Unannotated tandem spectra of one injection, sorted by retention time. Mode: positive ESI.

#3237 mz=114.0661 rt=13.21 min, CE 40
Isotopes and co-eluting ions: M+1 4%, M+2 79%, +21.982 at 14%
86.0711 (0.14); 114.0662 (1.00)

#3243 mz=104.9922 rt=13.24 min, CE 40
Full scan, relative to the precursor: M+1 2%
53.9044 (0.81); 54.1208 (0.87); 70.8939 (0.89); 71.7329 (0.86); 74.3141 (0.80); 74.7536 (0.84); 76.5100 (0.86); 88.2130 (1.00)

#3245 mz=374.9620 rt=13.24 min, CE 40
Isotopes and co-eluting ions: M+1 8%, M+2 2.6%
128.9534 (1.00)

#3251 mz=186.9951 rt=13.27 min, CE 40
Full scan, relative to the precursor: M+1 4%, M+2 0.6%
52.9424 (0.04); 60.2441 (0.04); 70.4933 (0.04); 103.6364 (0.04); 104.9922 (1.00); 176.0399 (0.04)

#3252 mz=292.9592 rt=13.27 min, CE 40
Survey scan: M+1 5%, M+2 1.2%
128.9534 (1.00)

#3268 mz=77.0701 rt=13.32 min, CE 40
59.0598 (1.00); 60.0438 (0.77); 77.0701 (0.97)

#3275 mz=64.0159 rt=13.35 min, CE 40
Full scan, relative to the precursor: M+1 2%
57.2365 (1.00)

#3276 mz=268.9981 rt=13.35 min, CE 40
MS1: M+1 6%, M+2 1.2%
104.9922 (1.00); 105.9955 (0.46)

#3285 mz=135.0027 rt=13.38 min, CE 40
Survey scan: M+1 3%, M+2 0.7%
54.4256 (0.31); 58.7986 (0.30); 63.8126 (0.32); 67.5145 (0.32); 73.9586 (0.27); 87.4130 (0.31); 107.3414 (0.32); 122.3043 (0.32); 131.2531 (0.33); 135.0027 (1.00)

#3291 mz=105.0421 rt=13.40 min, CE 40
50.9708 (0.60); 64.0157 (0.72); 73.7065 (0.73); 85.5800 (0.78); 91.8239 (1.00)

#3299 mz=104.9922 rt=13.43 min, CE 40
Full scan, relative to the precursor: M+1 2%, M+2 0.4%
62.8716 (1.00); 87.4884 (0.93); 95.1241 (0.96); 101.2686 (0.90); 102.4847 (0.93)

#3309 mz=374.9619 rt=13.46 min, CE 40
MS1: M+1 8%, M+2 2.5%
128.9534 (1.00)

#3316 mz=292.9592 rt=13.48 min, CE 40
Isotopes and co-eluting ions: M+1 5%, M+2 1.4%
128.9533 (1.00)

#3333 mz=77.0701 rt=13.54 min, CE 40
59.0598 (1.00); 60.0438 (0.73); 77.0701 (0.96)

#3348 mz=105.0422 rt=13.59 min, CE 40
52.3364 (0.84); 75.6490 (0.75); 77.9419 (0.77); 89.6135 (1.00)

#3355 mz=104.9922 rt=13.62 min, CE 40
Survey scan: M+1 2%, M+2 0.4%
65.9039 (0.86); 70.8389 (0.87); 75.8271 (0.79); 78.3408 (0.80); 88.0627 (1.00); 91.8223 (0.81)

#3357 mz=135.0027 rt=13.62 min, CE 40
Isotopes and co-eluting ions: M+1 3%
60.5182 (0.36); 70.7091 (0.42); 85.0476 (0.38); 87.8316 (0.37); 135.0025 (1.00)

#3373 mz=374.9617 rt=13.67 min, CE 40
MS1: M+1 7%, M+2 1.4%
128.9533 (1.00)

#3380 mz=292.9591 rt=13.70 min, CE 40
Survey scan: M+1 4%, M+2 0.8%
128.9533 (1.00)

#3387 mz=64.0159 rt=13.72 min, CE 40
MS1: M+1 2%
59.4895 (0.86); 61.7026 (1.00)

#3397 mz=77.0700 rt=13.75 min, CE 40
59.0598 (1.00); 60.0438 (0.80); 77.0700 (0.81)

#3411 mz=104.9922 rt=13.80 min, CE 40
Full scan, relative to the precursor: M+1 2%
51.3959 (0.71); 53.9629 (0.94); 67.2159 (0.87); 88.3412 (0.91); 88.4715 (1.00); 98.5932 (0.84)

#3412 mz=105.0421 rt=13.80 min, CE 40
76.3427 (0.86); 94.3308 (1.00)

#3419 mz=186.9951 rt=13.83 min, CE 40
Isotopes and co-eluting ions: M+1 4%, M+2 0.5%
56.2159 (0.04); 64.8650 (0.04); 70.8505 (0.05); 88.0457 (0.04); 104.9922 (1.00); 125.2961 (0.04)

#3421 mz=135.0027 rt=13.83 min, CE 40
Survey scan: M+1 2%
56.8501 (0.32); 57.8306 (0.35); 61.2845 (0.36); 135.0025 (1.00)

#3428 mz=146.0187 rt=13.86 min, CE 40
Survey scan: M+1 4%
57.0336 (0.33); 72.0808 (0.48); 104.9922 (1.00)

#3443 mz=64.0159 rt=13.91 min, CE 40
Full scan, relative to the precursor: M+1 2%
51.0980 (0.96); 54.3700 (1.00)

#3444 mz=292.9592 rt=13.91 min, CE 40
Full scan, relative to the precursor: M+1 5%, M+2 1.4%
128.9533 (1.00)

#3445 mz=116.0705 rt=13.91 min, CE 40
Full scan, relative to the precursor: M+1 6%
70.0651 (1.00); 116.0706 (0.28)

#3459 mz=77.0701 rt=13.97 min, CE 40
59.0598 (1.00); 60.0438 (0.70); 77.0701 (0.80)

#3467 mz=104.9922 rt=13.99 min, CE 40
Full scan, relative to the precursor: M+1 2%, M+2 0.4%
53.6512 (0.71); 56.5275 (0.76); 57.7330 (0.75); 65.6635 (0.79); 71.4377 (0.82); 72.5642 (1.00)

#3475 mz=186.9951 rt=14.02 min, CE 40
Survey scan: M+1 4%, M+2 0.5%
50.6691 (0.05); 51.9279 (0.05); 65.6160 (0.05); 104.9923 (1.00); 151.5770 (0.06)

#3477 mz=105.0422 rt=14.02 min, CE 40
57.4247 (0.68); 61.9197 (0.82); 84.2519 (1.00); 98.6332 (0.87)

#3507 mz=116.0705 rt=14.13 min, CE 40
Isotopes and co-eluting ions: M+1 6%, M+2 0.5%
70.0651 (1.00); 116.0706 (0.30)

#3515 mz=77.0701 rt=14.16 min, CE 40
59.0598 (1.00); 60.0438 (0.84); 77.0701 (0.83)

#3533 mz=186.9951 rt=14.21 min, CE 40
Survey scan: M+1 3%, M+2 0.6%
79.3970 (0.04); 88.0214 (0.10); 88.2333 (0.04); 102.3570 (0.04); 104.9922 (1.00); 115.4688 (0.04); 141.1464 (0.09)

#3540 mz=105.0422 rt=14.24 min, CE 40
54.1130 (0.96); 61.5154 (0.84); 65.3954 (0.90); 82.6244 (1.00)

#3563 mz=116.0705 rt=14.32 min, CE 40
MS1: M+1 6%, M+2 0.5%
70.0652 (1.00); 116.0707 (0.27)

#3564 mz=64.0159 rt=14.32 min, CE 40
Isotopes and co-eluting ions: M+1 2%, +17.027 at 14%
55.4755 (0.86); 56.6780 (0.93); 57.9873 (0.86); 58.5747 (0.88); 58.9758 (0.90); 58.9945 (0.93); 61.4185 (1.00); 61.5142 (0.86); 62.2356 (0.84); 64.0133 (0.86)

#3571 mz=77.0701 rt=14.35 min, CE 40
59.0598 (1.00); 60.0438 (0.83); 77.0700 (0.80)

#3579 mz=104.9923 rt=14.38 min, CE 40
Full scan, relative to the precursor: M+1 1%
51.9258 (0.90); 54.9217 (0.89); 88.0750 (1.00)

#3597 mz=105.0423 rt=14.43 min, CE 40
59.0684 (1.00); 87.0329 (0.65); 88.9881 (0.59)

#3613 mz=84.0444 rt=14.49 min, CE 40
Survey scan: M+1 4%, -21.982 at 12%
56.0497 (0.23); 84.0443 (1.00)

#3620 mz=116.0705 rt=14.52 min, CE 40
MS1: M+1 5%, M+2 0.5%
70.0651 (1.00); 116.0706 (0.24)

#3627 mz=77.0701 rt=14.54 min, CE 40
59.0598 (1.00); 60.0438 (0.72); 77.0700 (0.80)

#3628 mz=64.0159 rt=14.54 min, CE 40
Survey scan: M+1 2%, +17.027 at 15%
56.4702 (1.00); 61.8665 (0.97)

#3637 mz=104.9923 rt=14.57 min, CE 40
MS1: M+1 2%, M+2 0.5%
60.8984 (0.69); 87.0820 (1.00); 87.0909 (0.87)

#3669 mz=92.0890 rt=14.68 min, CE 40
57.0523 (0.68); 74.0785 (1.00); 75.0625 (1.00); 92.0890 (0.77)

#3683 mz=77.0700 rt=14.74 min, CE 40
59.0598 (1.00); 60.0438 (0.72); 77.0700 (0.92)

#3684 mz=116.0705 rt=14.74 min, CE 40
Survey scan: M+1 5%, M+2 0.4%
70.0652 (1.00); 116.0706 (0.28)

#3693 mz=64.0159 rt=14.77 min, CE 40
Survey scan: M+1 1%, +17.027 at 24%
51.9601 (1.00); 52.4875 (0.85); 54.4782 (0.91)

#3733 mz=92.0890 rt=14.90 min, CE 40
57.0523 (0.75); 74.0785 (0.93); 75.0625 (1.00); 92.0889 (0.74)

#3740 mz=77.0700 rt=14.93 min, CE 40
59.0597 (1.00); 60.0437 (0.73); 77.0700 (0.83)

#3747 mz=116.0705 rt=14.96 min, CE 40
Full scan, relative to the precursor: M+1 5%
70.0651 (1.00); 116.0705 (0.29)

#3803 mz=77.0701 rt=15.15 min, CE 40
59.0597 (1.00); 60.0437 (0.73); 77.0700 (0.85)

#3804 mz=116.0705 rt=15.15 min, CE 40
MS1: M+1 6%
70.0651 (1.00); 116.0706 (0.27)

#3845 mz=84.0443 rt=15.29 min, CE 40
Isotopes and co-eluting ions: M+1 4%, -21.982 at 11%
56.0498 (0.23); 84.0443 (1.00)

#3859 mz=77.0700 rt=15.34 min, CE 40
59.0598 (1.00); 60.0437 (0.80); 77.0700 (0.84)

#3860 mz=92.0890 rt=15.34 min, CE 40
57.0522 (0.92); 74.0785 (0.85); 75.0625 (1.00); 92.0890 (0.83)

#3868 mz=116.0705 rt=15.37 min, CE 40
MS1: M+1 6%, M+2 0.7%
70.0651 (1.00); 116.0706 (0.26)

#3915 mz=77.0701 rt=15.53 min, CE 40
59.0598 (1.00); 60.0438 (0.78); 77.0700 (0.85)

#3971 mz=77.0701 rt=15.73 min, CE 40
59.0598 (1.00); 60.0438 (0.73); 77.0701 (0.87)

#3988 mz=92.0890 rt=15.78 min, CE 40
57.0523 (0.91); 61.0435 (0.06); 74.0785 (0.94); 75.0626 (1.00); 92.0890 (0.90)

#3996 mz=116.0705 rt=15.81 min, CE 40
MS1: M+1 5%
70.0652 (1.00); 116.0706 (0.28)

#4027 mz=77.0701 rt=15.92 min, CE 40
59.0598 (1.00); 60.0438 (0.75); 77.0700 (0.81)

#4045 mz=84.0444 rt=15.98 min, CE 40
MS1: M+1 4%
56.0498 (0.22); 84.0443 (1.00)

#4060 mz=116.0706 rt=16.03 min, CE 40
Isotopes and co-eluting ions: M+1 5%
70.0652 (1.00); 116.0706 (0.28)

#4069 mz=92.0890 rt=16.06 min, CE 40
57.0523 (0.83); 66.9539 (0.03); 74.0785 (0.96); 75.0625 (1.00); 92.0890 (0.93)

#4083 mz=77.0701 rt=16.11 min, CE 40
59.0597 (1.00); 60.0438 (0.71); 77.0700 (0.96)

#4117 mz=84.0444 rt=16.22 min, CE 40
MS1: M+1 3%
56.0498 (0.23); 84.0443 (1.00)

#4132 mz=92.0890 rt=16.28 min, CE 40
57.0522 (0.75); 74.0785 (0.90); 75.0625 (1.00); 92.0890 (0.80)

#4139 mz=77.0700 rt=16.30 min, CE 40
59.0597 (1.00); 60.0437 (0.72); 77.0700 (0.77)

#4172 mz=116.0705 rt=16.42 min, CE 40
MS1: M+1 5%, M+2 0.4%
70.0651 (1.00); 116.0706 (0.29)

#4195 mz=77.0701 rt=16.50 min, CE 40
59.0598 (1.00); 60.0438 (0.72); 77.0700 (0.82)

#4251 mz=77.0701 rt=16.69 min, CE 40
59.0598 (1.00); 60.0438 (0.75); 77.0700 (0.90)

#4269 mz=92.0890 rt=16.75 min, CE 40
57.0523 (0.85); 61.0436 (0.04); 74.0785 (0.91); 75.0625 (1.00); 92.0890 (0.78)

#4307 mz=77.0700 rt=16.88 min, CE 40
59.0598 (1.00); 60.0438 (0.79); 77.0700 (0.84)

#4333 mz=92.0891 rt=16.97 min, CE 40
57.0523 (0.91); 74.0785 (0.99); 75.0625 (1.00); 92.0890 (0.78)

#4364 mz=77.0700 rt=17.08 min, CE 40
59.0598 (1.00); 60.0437 (0.69); 77.0700 (0.88)

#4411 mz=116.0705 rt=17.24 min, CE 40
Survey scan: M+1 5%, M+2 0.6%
70.0652 (1.00); 116.0706 (0.30)

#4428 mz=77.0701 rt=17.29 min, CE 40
59.0598 (1.00); 60.0438 (0.81); 77.0701 (0.89)

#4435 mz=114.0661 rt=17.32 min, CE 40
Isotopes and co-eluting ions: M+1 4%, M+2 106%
86.0711 (0.13); 114.0661 (1.00)

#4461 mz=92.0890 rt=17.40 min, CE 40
57.0523 (0.79); 73.0495 (0.03); 74.0785 (0.90); 75.0625 (1.00); 92.0890 (0.75)

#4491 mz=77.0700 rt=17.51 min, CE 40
59.0598 (1.00); 60.0438 (0.76); 77.0700 (0.97)

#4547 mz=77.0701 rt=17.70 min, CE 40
59.0598 (1.00); 60.0438 (0.73); 77.0701 (0.85)

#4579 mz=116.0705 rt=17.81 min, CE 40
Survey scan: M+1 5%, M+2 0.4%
70.0652 (1.00); 116.0706 (0.26)

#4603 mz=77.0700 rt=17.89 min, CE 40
59.0598 (1.00); 60.0438 (0.73); 77.0701 (0.83)

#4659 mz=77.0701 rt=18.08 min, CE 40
59.0598 (1.00); 60.0438 (0.83); 70.4286 (0.03); 77.0700 (0.94)

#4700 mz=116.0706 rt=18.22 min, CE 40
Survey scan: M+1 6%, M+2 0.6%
70.0651 (1.00); 116.0706 (0.25)

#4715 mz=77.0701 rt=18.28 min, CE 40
59.0598 (1.00); 60.0438 (0.76); 77.0701 (0.90)

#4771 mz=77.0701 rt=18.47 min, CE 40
59.0598 (1.00); 60.0438 (0.65); 77.0701 (0.92)

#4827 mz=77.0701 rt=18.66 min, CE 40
59.0598 (1.00); 60.0438 (0.82); 77.0700 (0.92)

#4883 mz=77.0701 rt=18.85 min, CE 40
59.0598 (1.00); 60.0438 (0.78); 77.0700 (0.85)

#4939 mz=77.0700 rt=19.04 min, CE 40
59.0598 (1.00); 60.0438 (0.71); 77.0700 (0.87)

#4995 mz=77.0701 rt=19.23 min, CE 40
59.0598 (1.00); 60.0437 (0.69); 77.0700 (0.82)

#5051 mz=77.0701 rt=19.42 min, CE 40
59.0598 (1.00); 60.0438 (0.82); 77.0701 (0.95)

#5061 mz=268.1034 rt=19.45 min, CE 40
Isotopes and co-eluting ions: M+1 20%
66.4686 (0.03); 108.4425 (0.03); 112.1117 (0.04); 136.0617 (1.00); 159.5664 (0.03); 177.5887 (0.04)

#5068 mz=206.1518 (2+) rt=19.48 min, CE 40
58.0654 (0.15); 82.9977 (0.18); 84.0807 (0.33); 101.0082 (0.21); 124.0243 (1.00); 142.0348 (0.41); 184.1567 (0.09); 188.1488 (0.10); 206.1517 (0.75); 241.1546 (0.20)

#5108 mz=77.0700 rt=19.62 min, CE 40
59.0598 (1.00); 60.0438 (0.66); 77.0700 (0.83)

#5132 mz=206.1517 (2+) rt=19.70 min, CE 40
58.0654 (0.10); 82.9977 (0.19); 84.0808 (0.17); 101.0083 (0.21); 111.0038 (0.07); 124.0243 (1.00); 142.0349 (0.47); 188.1487 (0.06); 206.1517 (0.41); 241.1545 (0.11)

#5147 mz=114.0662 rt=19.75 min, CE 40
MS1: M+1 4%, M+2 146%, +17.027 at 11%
86.0711 (0.15); 114.0661 (1.00)

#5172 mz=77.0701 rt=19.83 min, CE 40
59.0598 (1.00); 60.0438 (0.70); 77.0700 (0.84)

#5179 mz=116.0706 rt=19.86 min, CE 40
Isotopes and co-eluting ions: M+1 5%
70.0651 (1.00); 116.0705 (0.30)

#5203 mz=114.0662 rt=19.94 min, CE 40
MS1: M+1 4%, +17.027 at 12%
86.0713 (0.17); 114.0661 (1.00)

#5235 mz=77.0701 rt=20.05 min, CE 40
59.0598 (1.00); 60.0438 (0.72); 77.0700 (0.87)

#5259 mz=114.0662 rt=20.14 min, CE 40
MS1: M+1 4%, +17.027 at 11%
86.0712 (0.14); 114.0661 (1.00)

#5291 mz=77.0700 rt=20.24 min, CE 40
59.0598 (1.00); 60.0438 (0.76); 77.0700 (0.94)

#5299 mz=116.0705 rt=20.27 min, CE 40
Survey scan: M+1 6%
70.0651 (1.00); 116.0705 (0.29)

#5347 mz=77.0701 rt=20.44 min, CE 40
59.0598 (1.00); 60.0438 (0.72); 77.0700 (0.89)

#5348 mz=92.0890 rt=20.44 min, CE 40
57.0523 (0.77); 66.9955 (0.03); 74.0785 (1.00); 75.0625 (0.98); 92.0890 (0.87)

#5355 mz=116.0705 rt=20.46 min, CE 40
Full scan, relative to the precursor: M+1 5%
70.0651 (1.00); 116.0706 (0.30)

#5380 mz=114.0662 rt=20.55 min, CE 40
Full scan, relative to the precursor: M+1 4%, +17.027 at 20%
86.0712 (0.16); 114.0661 (1.00)

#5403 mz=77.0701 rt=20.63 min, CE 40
59.0598 (1.00); 60.0438 (0.76); 77.0701 (0.91)

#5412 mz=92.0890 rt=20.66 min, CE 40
57.0523 (0.63); 74.0785 (0.98); 75.0625 (1.00); 92.0890 (0.79)

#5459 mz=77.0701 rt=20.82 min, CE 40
59.0598 (1.00); 60.0438 (0.65); 77.0700 (0.81)

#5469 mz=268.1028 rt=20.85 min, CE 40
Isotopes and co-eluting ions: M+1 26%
69.3125 (0.03); 86.4307 (0.03); 136.0616 (1.00); 194.1081 (0.04)

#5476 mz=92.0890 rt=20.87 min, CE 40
57.0522 (0.70); 74.0785 (1.00); 75.0625 (0.92); 86.0700 (0.03); 92.0890 (0.83)

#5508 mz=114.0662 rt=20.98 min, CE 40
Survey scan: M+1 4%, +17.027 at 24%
86.0712 (0.16); 114.0661 (1.00)

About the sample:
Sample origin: Mus musculus
Instrument: Thermo Q Exactive Orbitrap
Study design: Mouse embryonic stem cell derived eye organoids were analysed by LC-MS/MS without isotopic labeling to document the natural abundance of isotopic carbons in metabolites. Three biologically independent samples were collected with no treatment.
Preparation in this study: Organoids washed in PBS, flash-frozen; extracted with 80% methanol and freeze-thaw, speedvac dried, resuspended in 80% acetonitrile; HILIC (XBridge BEH Amide) Q Exactive Orbitrap, polarity switching, m/z 60-900, data-dependent MS2.
Genotype: wild type
Extract: 80% methanol
Treatment: none (no isotopic labeling)
Strain: Rx-GFP knock-in EB5 embryonic stem cell line
Material: embryonic stem cell derived eye organoids
Dataset: Natural abundance of isotopic metabolite detection in mouse eye orgnaoids.
Repository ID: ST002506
